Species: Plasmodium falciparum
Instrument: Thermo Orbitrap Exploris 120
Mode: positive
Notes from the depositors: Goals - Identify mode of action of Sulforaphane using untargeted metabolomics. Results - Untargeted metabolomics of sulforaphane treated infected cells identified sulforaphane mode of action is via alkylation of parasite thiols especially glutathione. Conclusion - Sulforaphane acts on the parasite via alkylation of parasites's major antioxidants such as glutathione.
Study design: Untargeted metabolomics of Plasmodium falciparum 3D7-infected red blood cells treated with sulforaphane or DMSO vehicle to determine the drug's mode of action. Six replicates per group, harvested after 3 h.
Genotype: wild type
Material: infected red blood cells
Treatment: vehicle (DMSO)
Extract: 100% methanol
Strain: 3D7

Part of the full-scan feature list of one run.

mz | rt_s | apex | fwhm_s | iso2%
84.846 | 349 | 3.5e5 | 9 | -
88.076 | 350 | 9.0e5 | 95 | -
788.568 | 350 | 4.6e5 | 17 | -
498.341 | 351 | 2.7e5 | 56 | -
841.577 | 352 | 2.9e5 | 57 | -
763.532 | 354 | 6.0e5 | 58 | -
87.841 | 355 | 2.7e5 | 72 | -
703.613 | 355 | 2.5e5 | 8 | -
84.846 | 356 | 3.5e5 | 5 | -
86.096 | 357 | 4.0e5 | 6 | -
178.134 | 358 | 5.8e5 | 5 | -
369.384 | 359 | 4.3e5 | 36 | -
776.543 | 359 | 3.0e5 | 42 | -
819.713 | 359 | 2.2e5 | 15 | -
402.268 | 360 | 1.6e6 | 63 | -
87.519 | 360 | 8.1e5 | 39 | -
735.629 | 360 | 3.2e5 | 16 | -
536.166 | 361 | 2.0e6 | 27 | -
842.719 | 361 | 1.7e6 | 72 | -
685.203 | 361 | 8.0e5 | 390 | -
703.613 | 361 | 3.6e5 | 8 | -
279.093 | 361 | 3.0e5 | 7 | -
158.096 | 361 | 2.5e5 | 26 | -
131.162 | 362 | 4.1e5 | 40 | -
718.593 | 363 | 7.9e5 | 27 | -
619.479 | 363 | 5.3e5 | 9 | -
649.811 | 363 | 2.5e5 | 8 | -
815.645 | 363 | 2.2e5 | 15 | -
90.634 | 364 | 1.9e6 | 53 | -
215.175 | 364 | 9.3e5 | 41 | -
773.653 | 364 | 7.9e5 | 33 | -
813.631 | 364 | 4.3e5 | 17 | -
432.280 | 364 | 4.0e5 | 18 | -
832.698 | 364 | 3.1e5 | 14 | -
187.126 | 364 | 2.7e5 | 17 | -
627.433 | 365 | 8.7e5 | 41 | -
74.060 | 365 | 5.4e5 | 62 | -
174.128 | 365 | 4.2e5 | 17 | -
84.846 | 365 | 3.2e5 | 7 | -
90.186 | 365 | 3.0e5 | 119 | -
288.144 | 365 | 3.0e5 | 5 | -
182.009 | 365 | 2.9e5 | 7 | -
448.342 | 365 | 2.5e5 | 9 | -
78.399 | 365 | 2.2e5 | 16 | -
799.669 | 366 | 1.8e6 | 52 | -
90.522 | 366 | 1.5e6 | 73 | -
827.700 | 366 | 1.4e6 | 45 | -
829.716 | 366 | 1.4e6 | 45 | -
843.731 | 366 | 1.3e6 | 27 | -
839.700 | 366 | 1.2e6 | 85 | -
90.746 | 366 | 1.1e6 | 23 | -
734.625 | 366 | 1.0e6 | 46 | -
87.519 | 366 | 9.7e5 | 7 | -
757.622 | 366 | 8.3e5 | 33 | -
87.631 | 366 | 4.2e5 | 34 | -
114.091 | 366 | 4.0e5 | 43 | -
344.228 | 366 | 3.5e5 | 15 | -
81.290 | 366 | 3.2e5 | 26 | -
526.431 | 366 | 2.7e5 | 15 | -
771.637 | 366 | 2.6e5 | 19 | -
717.591 | 367 | 1.7e6 | 28 | -
78.287 | 367 | 1.4e6 | 18 | -
706.594 | 367 | 9.3e5 | 29 | -
207.124 | 367 | 8.5e5 | 54 | -
243.170 | 367 | 8.3e5 | 10 | -
393.311 | 367 | 5.4e5 | 56 | -
256.175 | 367 | 5.2e5 | 7 | -
661.528 | 367 | 5.0e5 | 5 | -
831.696 | 367 | 4.7e5 | 24 | -
313.176 | 367 | 4.4e5 | 31 | -
312.217 | 367 | 3.8e5 | 6 | -
783.637 | 367 | 3.5e5 | 3 | -
229.191 | 367 | 3.4e5 | 16 | -
520.333 | 367 | 2.5e5 | 15 | -
90.857 | 367 | 2.3e5 | 26 | -
441.344 | 368 | 1.4e6 | 8 | -
729.590 | 368 | 1.3e6 | 28 | -
862.624 | 368 | 9.0e5 | 8 | -
300.290 | 368 | 4.5e5 | 5 | -
438.379 | 368 | 2.6e5 | 8 | -
719.786 | 368 | 1.1e6 | 5 | -
216.232 | 368 | 7.0e5 | 6 | -
195.123 | 369 | 1.7e6 | 8 | -
202.217 | 369 | 1.1e6 | 8 | -
424.342 | 369 | 1.1e6 | 7 | -
632.401 | 369 | 8.2e5 | 8 | -
230.248 | 369 | 7.6e5 | 7 | -
480.344 | 370 | 2.3e6 | 7 | -
676.027 | 370 | 2.2e6 | 4 | -
700.440 | 370 | 1.7e6 | 5 | -
689.334 | 370 | 1.7e6 | 5 | -
676.126 | 370 | 1.6e6 | 5 | -
705.223 | 370 | 1.4e6 | 8 | -
654.014 | 370 | 1.4e6 | 5 | -
719.572 | 370 | 1.3e6 | 6 | -
498.401 | 370 | 1.3e6 | 6 | -
685.031 | 370 | 1.1e6 | 5 | -
710.002 | 370 | 1.0e6 | 8 | -
640.905 | 370 | 9.3e5 | 8 | -
649.911 | 370 | 8.9e5 | 5 | -
